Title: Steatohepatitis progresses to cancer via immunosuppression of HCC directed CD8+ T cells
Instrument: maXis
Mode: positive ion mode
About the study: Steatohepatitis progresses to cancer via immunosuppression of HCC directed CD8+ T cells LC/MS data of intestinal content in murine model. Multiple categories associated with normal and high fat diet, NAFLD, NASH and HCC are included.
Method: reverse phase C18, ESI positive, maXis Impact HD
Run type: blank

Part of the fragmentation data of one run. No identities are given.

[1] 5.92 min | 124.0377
# vs, > 50 %
124.0385
# m, 5–20 %
78.0326	84.9587
# w, ≤ 5 %
121.0378	113.9603

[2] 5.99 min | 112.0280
# vs, > 50 %
112.0276
# s, 20–50 %
97.0104	79.0190	98.0082
# m, 5–20 %
99.0196	90.0138	108.0149	88.0054	93.0156	89.0019	109.0161	88.9366	88.0210	84.0146	88.9526	107.0354
# w, ≤ 5 %
99.9447

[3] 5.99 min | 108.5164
# vs, > 50 %
96.0102	87.0024	86.0068	98.0060
# s, 20–50 %
90.9030	99.0098

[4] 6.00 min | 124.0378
# vs, > 50 %
124.0395
# w, ≤ 5 %
104.0074	106.0668	113.9657

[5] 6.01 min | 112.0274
# vs, > 50 %
112.0277
# m, 5–20 %
84.0154	109.0255	93.0219	107.0252	98.0075	97.0067
# w, ≤ 5 %
83.9958

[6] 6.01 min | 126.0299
# vs, > 50 %
84.9603
# m, 5–20 %
105.0317	115.0259	124.0819	117.0229	124.0301	116.9751	124.0505
# w, ≤ 5 %
84.0808

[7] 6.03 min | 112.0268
# vs, > 50 %
112.0273
# s, 20–50 %
97.0094
# m, 5–20 %
98.0058	79.0015	89.0088	99.0213	101.0096	100.0146	109.0186	93.0203
# w, ≤ 5 %
78.0105

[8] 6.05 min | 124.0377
# vs, > 50 %
124.0372
# w, ≤ 5 %
113.9570	114.0175	83.9766	80.0477	99.9420

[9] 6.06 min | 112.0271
# vs, > 50 %
112.0287
# m, 5–20 %
109.0159	93.0197	88.0052	97.0085	106.0137	88.0234	107.0112	90.0117	82.9814	84.0154	100.0091	98.9985	101.0108	90.9518

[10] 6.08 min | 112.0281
# vs, > 50 %
112.0265
# s, 20–50 %
98.0154	75.0122	84.0138
# m, 5–20 %
106.0109	93.0196	108.9959	88.0197	97.9889	100.0089	108.9567	109.0348	99.0202

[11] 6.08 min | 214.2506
# vs, > 50 %
214.2493
# m, 5–20 %
198.1088	191.9667	132.9788	184.0232	125.9874	179.1159	158.0570	170.0009	126.9823	162.0060	107.0815	201.1292	209.9789	119.0834	159.0051	167.0144	193.0729	173.9843	196.9784	180.8871	149.9378

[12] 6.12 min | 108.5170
# vs, > 50 %
98.5132
# s, 20–50 %
87.0044
# m, 5–20 %
96.0076	97.5189	105.5305

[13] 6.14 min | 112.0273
# vs, > 50 %
112.0286
# s, 20–50 %
109.0190	79.0218	97.0092
# m, 5–20 %
79.9979	100.0301	88.9982	98.0057	88.0058	107.0116	107.0221	90.9554	99.0194

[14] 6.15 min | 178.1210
# vs, > 50 %
178.1201
# s, 20–50 %
149.0117
# m, 5–20 %
120.0485	167.0216	130.9979	175.0886	154.0781	98.9732	119.0456	121.0649	140.9467
# w, ≤ 5 %
135.9256	158.9577

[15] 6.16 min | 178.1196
# vs, > 50 %
178.1210
# s, 20–50 %
119.0456	131.0026
# m, 5–20 %
149.0042	119.0005	95.0488	175.0484	155.0322	140.9825	144.9870	120.0553	167.0207

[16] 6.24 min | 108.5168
# vs, > 50 %
98.0135
# s, 20–50 %
87.0007	86.0096	94.0125	77.9993	96.0072	105.0292
# m, 5–20 %
99.0125

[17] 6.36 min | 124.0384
# vs, > 50 %
124.0377
# m, 5–20 %
84.9613
# w, ≤ 5 %
115.9632	113.9651	116.9681	78.0331

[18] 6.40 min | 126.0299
# vs, > 50 %
84.9603
# m, 5–20 %
116.9760	114.0221	84.0435	115.9650	117.9596	124.0355

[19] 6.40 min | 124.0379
# vs, > 50 %
124.0377
# m, 5–20 %
80.0481	89.9450
# w, ≤ 5 %
109.0354	100.9418	117.9580

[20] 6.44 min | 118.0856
# vs, > 50 %
118.0854
# m, 5–20 %
89.0127

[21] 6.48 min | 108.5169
# vs, > 50 %
87.0047	99.0126
# s, 20–50 %
105.0146	77.9969

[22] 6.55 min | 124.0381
# vs, > 50 %
124.0374
# w, ≤ 5 %
80.0505	84.9588	115.9675

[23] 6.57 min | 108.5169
# vs, > 50 %
98.5110	97.5133
# s, 20–50 %
87.0047	96.0075
# m, 5–20 %
98.2580	99.5096	98.6520	88.7454

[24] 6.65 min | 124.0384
# vs, > 50 %
124.0370
# m, 5–20 %
79.0375
# w, ≤ 5 %
113.9607	119.0092	96.0445	114.9650

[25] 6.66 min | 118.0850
# vs, > 50 %
118.0851
# w, ≤ 5 %
94.9414

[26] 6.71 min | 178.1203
# vs, > 50 %
178.1200
# s, 20–50 %
119.0495
# m, 5–20 %
91.0527	167.0225	149.0188	142.9549	98.9771	154.9633	155.9691	153.9352
# w, ≤ 5 %
131.0049	152.0145	140.9948

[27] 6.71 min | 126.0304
# vs, > 50 %
84.9599
# s, 20–50 %
126.0266
# m, 5–20 %
115.0306	116.9681	116.0373	115.9619	114.0159	84.8747	102.9705	113.0251	118.9667

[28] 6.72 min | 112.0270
# vs, > 50 %
112.0269	99.0188	109.0187	93.0198	98.0064	88.0051
# s, 20–50 %
89.0014	84.0228	97.0075	100.0135	110.0289	110.0121	101.0678
# m, 5–20 %
106.0138	78.9936	90.0046	81.9596

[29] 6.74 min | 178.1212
# vs, > 50 %
178.1186
# m, 5–20 %
91.0532	119.0482	130.9851	149.0085	135.9263	138.9647	126.0262	169.0374	140.9942	115.9987	100.9878	74.9297	155.9733	98.9754

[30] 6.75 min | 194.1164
# vs, > 50 %
194.1146
# m, 5–20 %
135.0407	152.9309	177.0316	180.1868	100.9902	139.9801	186.9271	177.0036	149.0101	162.9949	179.9932	136.0855	173.9856	110.0597	166.9770	167.1539	141.0124
# w, ≤ 5 %
180.8010

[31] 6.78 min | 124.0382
# vs, > 50 %
124.0374
# w, ≤ 5 %
84.9451	88.0210	116.9737	78.0325	113.9649	114.9565	80.0529	115.9612

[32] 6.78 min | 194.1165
# vs, > 50 %
194.1141
# s, 20–50 %
135.0434
# m, 5–20 %
149.0127	151.9473	83.0827	150.9813	185.0220	168.9452	124.0875	126.0208	157.0082	170.9436	172.9764	119.0874	163.0053	131.0024	131.9464	167.0196	164.9847
# w, ≤ 5 %
135.0067	169.9831

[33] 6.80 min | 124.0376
# vs, > 50 %
124.0389
# m, 5–20 %
83.0611	110.0378
# w, ≤ 5 %
105.0439	106.0647

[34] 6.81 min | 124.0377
# vs, > 50 %
124.0377
# m, 5–20 %
100.0331
# w, ≤ 5 %
109.0373	83.0612

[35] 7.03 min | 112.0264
# vs, > 50 %
112.0271	97.0086	100.0113
# s, 20–50 %
93.0218	106.0120	89.0006	98.0053	109.0186	110.0191	109.0046
# m, 5–20 %
107.0200	106.1414	78.9982	89.9498	107.0122	88.0057

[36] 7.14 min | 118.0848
# vs, > 50 %
118.0850
# m, 5–20 %
98.0174	104.9943	116.0296
# w, ≤ 5 %
109.9557

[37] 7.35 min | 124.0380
# vs, > 50 %
124.0372
# w, ≤ 5 %
116.9730	109.0258	79.0190	106.0264

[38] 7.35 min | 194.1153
# vs, > 50 %
194.1149
# s, 20–50 %
135.0418
# m, 5–20 %
184.0192	98.9980	154.9632	133.1020	170.9443	172.9885	179.8569	166.9845	136.9206	153.9756	169.9503	190.0399
# w, ≤ 5 %
163.0044	175.0265	170.9714

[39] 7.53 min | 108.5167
# vs, > 50 %
85.9934	94.0104	98.0064
# s, 20–50 %
99.9433

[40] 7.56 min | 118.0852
# vs, > 50 %
118.0845
# m, 5–20 %
98.9791	89.0085
# w, ≤ 5 %
98.0145

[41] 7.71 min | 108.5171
# vs, > 50 %
98.5113	87.0046
# s, 20–50 %
105.5300
# m, 5–20 %
88.0025	89.5076	98.9497	84.2538	97.5155	99.4082	88.3681

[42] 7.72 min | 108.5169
# vs, > 50 %
85.0021	98.0066	105.0304	94.0182	87.0028
# s, 20–50 %
79.0016	105.0072

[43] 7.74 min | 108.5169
# vs, > 50 %
87.0071
# s, 20–50 %
82.9947	96.0100

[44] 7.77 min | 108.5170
# vs, > 50 %
87.0033	77.9975
# s, 20–50 %
96.0077	98.0144	97.9572

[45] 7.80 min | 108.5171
# vs, > 50 %
98.5131
# m, 5–20 %
87.0061	97.5165	106.5199	78.0004	86.5056	98.0140
# w, ≤ 5 %
99.5084

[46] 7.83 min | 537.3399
# vs, > 50 %
537.3341
# m, 5–20 %
245.8362	322.9692	133.9713	493.7651	354.8008	489.4934	492.2009	389.9305	391.9092
# w, ≤ 5 %
208.0636	394.7377	425.2173	466.1580	468.4554	306.7692	403.1332	406.7905	85.1010	278.8546	287.1397	408.9045

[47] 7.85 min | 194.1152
# vs, > 50 %
194.1154
# m, 5–20 %
170.9579	149.0152	85.9436	135.0406	172.9764	179.9670	185.8193	116.0043	135.0235	157.0240	107.9571	120.0791	89.0571	111.9241
# w, ≤ 5 %
178.9873

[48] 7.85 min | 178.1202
# vs, > 50 %
178.1218
# s, 20–50 %
119.0470
# m, 5–20 %
163.9883	161.9631	149.0106	123.0421	145.9885	161.0726	135.9243	97.9921	155.9304	165.9689	136.9251	130.9998
# w, ≤ 5 %
109.0967

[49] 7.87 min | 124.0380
# vs, > 50 %
124.0374
# m, 5–20 %
116.9698	116.9433	120.9830
# w, ≤ 5 %
100.0306	115.9634	101.9495	113.9701	84.9590

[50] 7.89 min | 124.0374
# vs, > 50 %
124.0385
# m, 5–20 %
100.9386
# w, ≤ 5 %
84.9437	84.9611	113.9632	102.9370	116.9694

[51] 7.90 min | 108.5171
# vs, > 50 %
87.0038
# s, 20–50 %
98.0116	78.0005
# m, 5–20 %
96.0055

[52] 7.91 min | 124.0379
# vs, > 50 %
124.0377
# m, 5–20 %
113.9628	121.0132	113.0238	115.9622
# w, ≤ 5 %
84.9644	90.9291	109.0374

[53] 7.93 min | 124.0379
# vs, > 50 %
124.0377
# w, ≤ 5 %
107.0565	115.9454	83.0594	90.9458	116.9692

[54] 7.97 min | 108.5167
# vs, > 50 %
96.0106	92.9932	87.0046
# s, 20–50 %
85.0079	100.0039	82.9950

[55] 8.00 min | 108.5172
# vs, > 50 %
96.0090	87.0036
# s, 20–50 %
90.9491	95.0116

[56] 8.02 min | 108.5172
# vs, > 50 %
87.0040
# s, 20–50 %
89.9132	85.0058
# m, 5–20 %
96.0073

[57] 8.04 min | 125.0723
# vs, > 50 %
84.9611	125.0691
# s, 20–50 %
85.0398	115.0246	116.9674	115.9617

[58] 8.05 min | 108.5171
# vs, > 50 %
87.0042
# s, 20–50 %
96.0017	97.0086	107.0170
# m, 5–20 %
96.1246

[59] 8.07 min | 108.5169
# vs, > 50 %
98.5111
# s, 20–50 %
87.0051
# m, 5–20 %
108.5135	105.5179
# w, ≤ 5 %
89.9062

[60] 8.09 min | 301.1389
# vs, > 50 %
301.1367
# m, 5–20 %
284.9673	276.0084	83.0086	178.0178	199.1165	152.9683	225.9058	86.0185	214.9417	266.9249	107.0837	205.0646	203.8766	297.9067	261.8700	275.1598	276.9429	271.0978	299.1356	159.0040

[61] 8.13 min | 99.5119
# vs, > 50 %
87.0046	96.0085
# s, 20–50 %
88.0036	98.0085	97.0939	97.0075
# m, 5–20 %
83.9949

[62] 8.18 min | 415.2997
# vs, > 50 %
415.2973
# m, 5–20 %
327.0856	136.9253	172.9510	183.0124	199.1425	310.8328	230.0176	101.0683	207.9476	263.1202	244.8480	325.0766	391.9202	413.3141	264.8863	353.1754	399.2236	244.8710	364.0813	399.8473	371.8771

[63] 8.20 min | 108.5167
# vs, > 50 %
87.0040	98.0102
# s, 20–50 %
104.0363	105.0248	77.9844	99.9440	90.9473
